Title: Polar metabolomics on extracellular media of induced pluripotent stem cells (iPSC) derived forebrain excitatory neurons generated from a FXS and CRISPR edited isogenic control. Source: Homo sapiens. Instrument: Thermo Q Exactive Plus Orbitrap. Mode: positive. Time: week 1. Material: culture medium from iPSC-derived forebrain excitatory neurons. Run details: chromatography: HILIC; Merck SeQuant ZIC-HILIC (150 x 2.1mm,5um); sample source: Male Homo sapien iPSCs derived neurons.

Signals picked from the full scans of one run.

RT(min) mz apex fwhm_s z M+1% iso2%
13.61 183.168 1.9e4 10 - - -
13.61 181.122 1.8e4 10 - - -
13.64 218.984 6.6e4 110 - - -
13.64 291.068 3.6e4 15 - - -
13.64 292.908 2.0e4 6 - - -
13.68 120.092 3.4e4 22 - - -
13.68 103.055 2.1e4 13 - - -
13.71 70.066 2.6e5 28 - - -
13.71 124.041 1.7e5 19 - - -
13.71 201.973 5.0e4 71 - - -
13.71 140.069 3.3e4 67 - - -
13.71 154.948 3.3e4 62 - - -
13.71 358.233 2.8e4 35 - - -
13.71 85.051 2.7e4 12 - - -
13.71 212.033 2.4e4 70 - - -
13.71 206.190 2.3e4 19 - - -
13.71 220.040 2.2e4 15 - - -
13.71 146.154 2.0e4 26 - - -
13.71 257.930 1.8e4 15 - - -
13.71 166.098 1.7e4 9 - - -
13.73 118.083 7.2e4 28 - - -
13.73 212.106 4.3e4 9 - - -
13.73 123.092 3.3e4 41 - - -
13.73 234.918 3.0e4 155 - - -
13.73 199.041 2.6e4 22 - - -
13.73 229.236 2.2e4 30 - - -
13.73 113.060 2.1e4 6 - - -
13.76 145.108 4.1e4 97 - - -
13.76 118.092 3.6e4 145 - - -
13.76 232.170 2.7e4 30 - - -
13.76 186.912 2.4e4 36 - - -
13.76 209.165 2.2e4 17 - - -
13.78 124.041 1.6e5 16 - - -
13.78 135.077 3.0e4 19 - - -
13.78 87.045 1.9e4 23 - - -
13.80 118.082 8.0e4 64 - - -
13.80 74.100 6.9e4 6 - - -
13.80 165.071 2.8e4 128 - - -
13.80 121.076 2.3e4 12 - - -
13.80 118.075 2.2e4 17 - - -
13.80 216.123 1.7e4 7 - - -
13.83 74.103 4.4e4 23 - - -
13.83 211.952 3.4e4 52 - - -
13.83 275.091 2.9e4 32 - - -
13.83 222.921 2.8e4 30 - - -
13.83 188.941 1.8e4 44 - - -
13.85 220.925 2.7e4 13 - - -
13.85 203.184 2.6e4 64 - - -
13.85 684.203 2.5e4 13 - - -
13.85 162.076 2.5e4 12 - - -
13.85 189.123 2.4e4 12 - - -
13.85 119.061 2.3e4 13 - - -
13.85 83.050 2.1e4 12 - - -
13.85 183.169 2.0e4 6 - - -
13.85 179.118 1.7e4 12 - - -
13.88 113.091 5.3e4 61 - - -
13.88 239.932 3.2e4 80 - - -
13.88 275.175 2.3e4 22 - - -
13.88 165.102 2.2e4 13 - - -
13.90 160.133 2.9e4 61 - - -
13.90 285.181 2.5e4 17 - - -
13.90 192.102 2.4e4 28 - - -
13.90 123.007 2.0e4 10 - - -
13.93 133.086 2.2e4 15 - - -
13.93 154.098 2.1e4 36 - - -
13.93 209.154 1.7e4 9 - - -
13.95 223.954 3.9e4 86 - - -
13.95 212.106 3.8e4 9 - - -
13.95 283.165 2.3e4 20 - - -
13.95 98.985 2.1e4 17 - - -
13.95 79.022 2.1e4 10 - - -
13.97 159.100 3.0e4 120 - - -
13.97 156.150 2.9e4 54 - - -
13.97 195.138 2.5e4 35 - - -
13.97 137.082 2.0e4 19 - - -
13.97 137.107 2.0e4 10 - - -
13.97 213.216 1.5e4 12 - - -
14.00 291.068 2.7e4 46 - - -
14.00 185.129 2.4e4 13 - - -
14.00 196.170 2.1e4 16 - - -
14.00 197.017 1.8e4 12 - - -
14.00 199.176 1.7e4 12 - - -
14.02 183.169 2.5e4 22 - - -
14.02 190.134 2.3e4 38 - - -
14.05 167.107 2.5e4 17 - - -
14.05 170.081 2.5e4 26 - - -
14.05 153.066 2.3e4 17 - - -
14.05 121.084 2.2e4 20 - - -
14.05 173.992 2.1e4 20 - - -
14.05 199.042 2.0e4 9 - - -
14.07 106.053 2.2e4 28 - - -
14.09 127.098 3.4e5 54 1 7 -
14.09 212.087 3.5e4 15 - - -
14.09 117.960 1.8e4 12 - - -
14.12 105.111 2.8e4 17 - - -
14.12 365.105 2.0e4 15 - - -
14.12 219.983 1.4e4 10 - - -
14.14 274.057 3.1e4 154 - - -
14.14 107.049 2.4e4 32 - - -
14.14 223.119 2.3e4 19 - - -
14.14 176.092 1.9e4 9 - - -
14.14 212.165 1.8e4 19 - - -
14.17 160.116 2.5e4 71 - - -
14.17 94.046 2.3e4 20 - - -
14.17 138.103 1.9e4 10 - - -
14.17 115.054 1.8e4 20 - - -
14.19 124.039 2.2e4 9 - - -
14.22 146.092 2.9e4 68 - - -
14.22 168.123 2.5e4 13 - - -
14.22 242.914 1.8e4 17 - - -
14.22 211.144 1.5e4 12 - - -
14.24 124.041 1.6e5 23 - - -
14.24 222.921 3.2e4 22 - - -
14.24 117.139 2.6e4 80 - - -
14.24 113.060 2.5e4 39 - - -
14.24 373.322 2.5e4 32 - - -
14.24 170.925 2.4e4 49 - - -
14.24 227.103 2.2e4 17 - - -
14.24 181.097 1.9e4 12 - - -
14.26 83.061 2.8e5 20 - - -
14.26 70.066 2.8e5 12 - - -
14.26 212.986 2.7e4 49 - - -
14.26 158.137 2.2e4 28 - - -
14.26 167.093 1.6e4 10 - - -
14.29 180.138 2.6e4 45 - - -
14.29 116.127 2.5e4 61 - - -
14.29 103.055 2.3e4 9 - - -
14.31 196.133 2.7e4 55 - - -
14.31 154.053 2.3e4 10 - - -
14.31 177.127 2.0e4 15 - - -
14.31 174.112 1.5e4 9 - - -
14.34 118.099 3.0e4 15 - - -
14.34 184.133 2.4e4 12 - - -
14.34 124.004 2.3e4 51 - - -
14.34 238.144 2.1e4 20 - - -
14.34 220.925 1.8e4 28 - - -
14.34 197.017 1.6e4 17 - - -
14.36 74.095 1.0e5 25 - - -
14.36 118.082 7.5e4 23 - - -
14.36 74.077 2.0e4 9 - - -
14.36 137.082 1.7e4 15 - - -
14.36 238.898 1.6e4 10 - - -
14.41 153.091 2.2e4 38 - - -
14.41 199.176 1.6e4 35 - - -
14.43 162.076 2.8e4 42 - - -
14.43 326.280 2.3e4 9 - - -
14.46 189.123 2.2e4 32 - - -
14.46 275.175 1.8e4 12 - - -
14.48 118.082 7.3e4 46 - - -
14.48 203.184 2.4e4 23 - - -
14.48 107.049 2.4e4 49 - - -
14.51 115.050 2.8e4 131 - - -
14.51 222.920 2.8e4 16 - - -
14.51 155.107 2.4e4 26 - - -
14.51 314.269 2.0e4 22 - - -
14.53 124.041 1.6e5 15 - - -
14.53 219.989 3.3e4 90 - - -
14.53 87.045 2.9e4 51 - - -
14.53 130.933 2.1e4 26 - - -
14.53 85.051 2.1e4 13 - - -
14.55 135.077 2.7e4 64 - - -
14.55 212.986 2.7e4 84 - - -
14.55 684.203 2.5e4 16 - - -
14.55 105.074 2.5e4 13 - - -
14.55 146.154 2.4e4 29 - - -
14.55 182.032 1.9e4 9 - - -
14.58 70.066 2.9e5 20 - - -
14.58 148.087 1.8e4 7 - - -
14.60 149.071 3.3e4 46 - - -
14.60 222.966 2.6e4 44 - - -
14.60 182.118 2.1e4 16 - - -
14.63 97.065 2.5e4 17 - - -
14.63 220.170 2.3e4 25 - - -
14.63 185.184 2.0e4 6 - - -
14.65 275.091 2.9e4 28 - - -
14.65 103.956 2.4e4 23 - - -
14.65 162.091 2.2e4 25 - - -
14.65 212.164 2.2e4 19 - - -
14.65 170.081 2.0e4 15 - - -
14.65 106.052 1.9e4 20 - - -
14.68 120.081 3.3e5 30 - - -
14.68 124.041 1.5e5 13 - - -
14.70 134.081 2.7e4 44 - - -
14.70 168.123 2.1e4 29 - - -
14.72 252.144 3.1e4 70 - - -
14.72 297.960 2.5e4 26 - - -
14.72 174.112 2.4e4 39 - - -
14.72 94.046 2.0e4 17 - - -
14.75 212.033 2.5e4 13 - - -
14.77 131.086 4.6e5 15 - - -
14.77 103.055 2.7e4 23 - - -
14.80 180.138 2.9e4 26 - - -
14.80 166.098 2.5e4 65 - - -
14.80 153.091 2.5e4 19 - - -
14.80 296.926 2.4e4 84 - - -
14.80 311.269 1.9e4 6 - - -
14.82 123.081 2.4e4 12 - - -
14.82 185.128 2.2e4 29 - - -
14.82 221.931 2.1e4 22 - - -
14.84 143.011 2.4e4 89 - - -
14.84 183.169 2.1e4 25 - - -
14.84 147.055 1.6e4 12 - - -
14.84 242.879 1.6e4 10 - - -
14.87 290.034 2.6e4 74 - - -
14.87 181.134 2.2e4 10 - - -
14.87 219.983 2.1e4 28 - - -
14.89 118.069 2.3e4 36 - - -
14.89 153.066 2.1e4 16 - - -
14.89 118.074 2.0e4 19 - - -
14.94 212.105 3.9e4 15 - - -
14.94 88.079 2.6e4 7 - - -
14.94 326.280 2.4e4 38 - - -
14.94 170.154 1.9e4 13 - - -
14.94 172.156 1.8e4 13 - - -
14.97 83.050 2.8e4 35 - - -
14.97 213.148 2.0e4 35 - - -
14.97 129.074 2.0e4 10 - - -
14.97 220.170 1.9e4 10 - - -
14.99 120.091 5.0e4 135 - - -
14.99 121.084 3.7e4 22 - - -
14.99 239.932 2.3e4 20 - - -
14.99 168.946 2.2e4 28 - - -
14.99 173.992 1.8e4 9 - - -
15.01 104.071 3.3e5 26 - - -
15.01 200.165 3.9e4 20 - - -
15.01 134.071 2.4e4 71 - - -
15.01 89.073 2.3e4 35 - - -
15.01 212.033 2.2e4 7 - - -
15.01 119.093 1.5e4 39 - - -
15.04 83.061 2.8e5 39 - - -
15.04 219.989 3.0e4 23 - - -
15.04 179.118 2.0e4 12 - - -
15.06 181.122 2.3e4 15 - - -
15.06 214.981 2.2e4 7 - - -
15.06 228.123 2.1e4 12 - - -
15.06 188.107 1.5e4 10 - - -
15.09 70.066 2.7e5 45 - - -
15.09 141.051 2.3e5 38 - - -
15.09 275.175 2.5e4 25 - - -
15.09 238.144 2.2e4 65 - - -
15.09 85.051 1.9e4 22 - - -
15.11 107.061 3.0e4 70 - - -
15.11 220.169 2.2e4 10 - - -
15.11 203.107 2.2e4 16 - - -
15.11 259.891 2.1e4 33 - - -
15.11 224.134 1.5e4 12 - - -
15.14 137.107 2.6e4 58 - - -
15.14 140.070 2.2e4 36 - - -
15.16 197.128 3.8e4 25 - - -
15.16 118.099 2.9e4 39 - - -
15.16 172.146 2.7e4 83 - - -
15.16 221.931 2.2e4 19 - - -
15.16 182.032 1.9e4 12 - - -
15.16 195.113 1.9e4 15 - - -
15.18 164.120 2.8e4 9 - - -
15.18 220.040 2.2e4 13 - - -
15.18 282.933 2.2e4 22 - - -
15.18 113.091 1.8e4 20 - - -
15.21 170.925 2.3e4 22 - - -
15.21 179.118 2.1e4 15 - - -
15.23 74.095 1.2e5 19 - - -
15.23 242.879 3.1e4 22 - - -
15.23 285.200 2.6e4 74 - - -
15.23 130.050 2.4e4 71 - - -
15.23 126.103 2.4e4 35 - - -
15.23 758.221 2.1e4 29 - - -
15.23 138.103 2.0e4 15 - - -
15.26 162.076 2.8e4 41 - - -
15.26 243.913 2.6e4 16 - - -
15.26 176.107 2.2e4 16 - - -
15.26 140.986 2.2e4 16 - - -
15.26 184.170 2.2e4 16 - - -
15.26 181.097 2.1e4 9 - - -
15.26 218.949 2.0e4 32 - - -
15.28 238.943 2.8e4 32 - - -
15.28 83.050 2.3e4 42 - - -
15.28 97.085 2.1e4 32 - - -
15.30 296.926 2.3e4 7 - - -
15.30 251.200 2.1e4 16 - - -
15.33 115.123 3.0e5 299 - - -
15.33 118.082 7.2e4 39 - - -
15.33 222.921 2.3e4 16 - - -
15.33 136.112 2.2e4 12 - - -
15.33 79.022 2.0e4 38 - - -
15.35 275.091 2.7e4 45 - - -
15.35 164.115 1.9e4 23 - - -
15.38 212.105 4.1e4 26 - - -
15.38 183.028 2.2e4 7 - - -
15.38 285.181 2.1e4 28 - - -
15.38 241.216 1.9e4 13 - - -
15.38 178.086 1.8e4 22 - - -
15.40 227.102 2.8e4 77 - - -
15.40 156.150 2.6e4 39 - - -
15.40 234.149 2.4e4 44 - - -
15.40 153.066 2.2e4 7 - - -
15.40 221.017 1.9e4 23 - - -
15.43 144.982 3.4e5 30 - - -
15.43 147.065 3.1e4 150 - - -
15.43 117.960 2.4e4 73 - - -
15.43 181.097 1.9e4 7 - - -
15.45 219.983 2.7e4 28 - - -
15.45 140.069 2.3e4 33 - - -
15.45 135.076 2.1e4 10 - - -
15.45 280.983 1.5e4 10 - - -
15.47 235.180 2.4e4 16 - - -
15.47 124.004 2.2e4 26 - - -
15.47 98.985 2.2e4 38 - - -
15.47 198.080 1.8e4 19 - - -
15.47 227.201 1.8e4 15 - - -
15.50 74.118 2.6e4 38 - - -
15.50 261.946 2.2e4 13 - - -
15.50 220.925 2.1e4 10 - - -
15.50 106.053 1.7e4 9 - - -
15.52 134.081 2.6e4 90 - - -
15.52 314.269 2.3e4 28 - - -
15.52 149.082 2.2e4 16 - - -
15.52 290.034 2.1e4 12 - - -
15.52 184.170 2.1e4 10 - - -
15.55 297.960 3.0e4 87 - - -
15.55 185.128 2.7e4 42 - - -
15.55 113.035 1.9e4 15 - - -
15.57 111.056 1.8e5 6 - - -
15.57 155.107 2.5e4 26 - - -
15.57 213.215 1.9e4 13 - - -
15.60 145.985 2.6e4 10 - - -
15.62 133.086 2.8e4 81 - - -
15.62 219.989 2.2e4 13 - - -
15.62 183.102 2.2e4 29 - - -
15.64 212.105 4.3e4 17 - - -
15.64 222.966 3.2e4 44 - - -
15.64 146.154 2.7e4 68 - - -
15.64 176.092 2.5e4 25 - - -
15.64 134.071 2.4e4 20 - - -
15.64 158.137 2.4e4 20 - - -
15.64 187.108 2.2e4 23 - - -
15.64 137.107 2.1e4 12 - - -
15.64 107.086 2.1e4 13 - - -
15.64 174.112 2.0e4 44 - - -
15.67 186.149 3.8e4 86 - - -
15.67 166.098 2.6e4 57 - - -
15.67 121.065 1.9e4 7 - - -
15.69 283.165 2.9e4 112 - - -
15.69 153.066 2.3e4 15 - - -
15.69 124.004 2.3e4 6 - - -
15.69 105.074 2.2e4 13 - - -
15.72 167.107 2.9e4 62 - - -
15.74 212.033 2.5e4 9 - - -
15.74 221.932 2.4e4 22 - - -
15.74 238.943 2.3e4 13 - - -
15.74 220.170 2.2e4 44 - - -
15.74 164.115 1.8e4 9 - - -
15.76 118.082 8.3e4 38 - - -
15.76 209.165 2.6e4 19 - - -
15.76 223.119 2.1e4 16 - - -
15.79 140.069 2.7e4 54 - - -
15.79 176.107 2.5e4 17 - - -
15.79 164.120 2.5e4 58 - - -
15.79 168.946 2.0e4 17 - - -
15.79 241.216 2.0e4 9 - - -
15.81 212.105 4.3e4 15 - - -
15.81 285.200 3.1e4 7 - - -
15.81 190.134 2.0e4 10 - - -
15.84 141.051 2.4e5 30 - - -
15.84 149.082 1.8e4 19 - - -
15.86 111.056 2.0e5 17 - - -
15.86 159.100 2.6e4 36 - - -
15.86 162.091 2.4e4 23 - - -
15.86 148.087 2.1e4 32 - - -
15.89 118.083 6.9e4 38 - - -
15.89 206.025 2.8e4 15 - - -
15.89 140.071 2.0e4 6 - - -
15.89 261.946 1.9e4 15 - - -
15.89 136.112 1.6e4 9 - - -
15.91 291.068 2.4e4 35 - - -
15.91 187.144 2.3e4 16 - - -
15.91 282.933 2.3e4 33 - - -
15.93 104.071 3.3e5 9 - - -
15.93 120.081 2.6e5 73 - - -
15.93 146.137 2.6e4 17 - - -
15.93 176.092 2.5e4 10 - - -
15.93 79.022 2.5e4 17 - - -
15.93 140.986 2.3e4 13 - - -
15.96 212.105 4.3e4 17 - - -
15.96 143.011 2.8e4 17 - - -
15.96 153.091 2.6e4 57 - - -
15.96 135.076 2.2e4 13 - - -
15.98 141.051 1.9e5 6 - - -
15.98 118.069 3.0e4 44 - - -
15.98 238.180 2.9e4 161 - - -
15.98 259.891 2.4e4 28 - - -
15.98 221.931 2.2e4 9 - - -
15.98 184.170 2.0e4 19 - - -
16.01 144.982 3.0e5 9 - - -
16.01 118.083 5.9e4 15 - - -
16.01 189.123 2.5e4 97 - - -
16.01 260.925 1.7e4 17 - - -
16.03 156.150 2.3e4 23 - - -
16.05 120.091 4.6e4 41 - - -
16.10 165.102 3.0e4 126 - - -
16.10 183.102 2.1e4 15 - - -
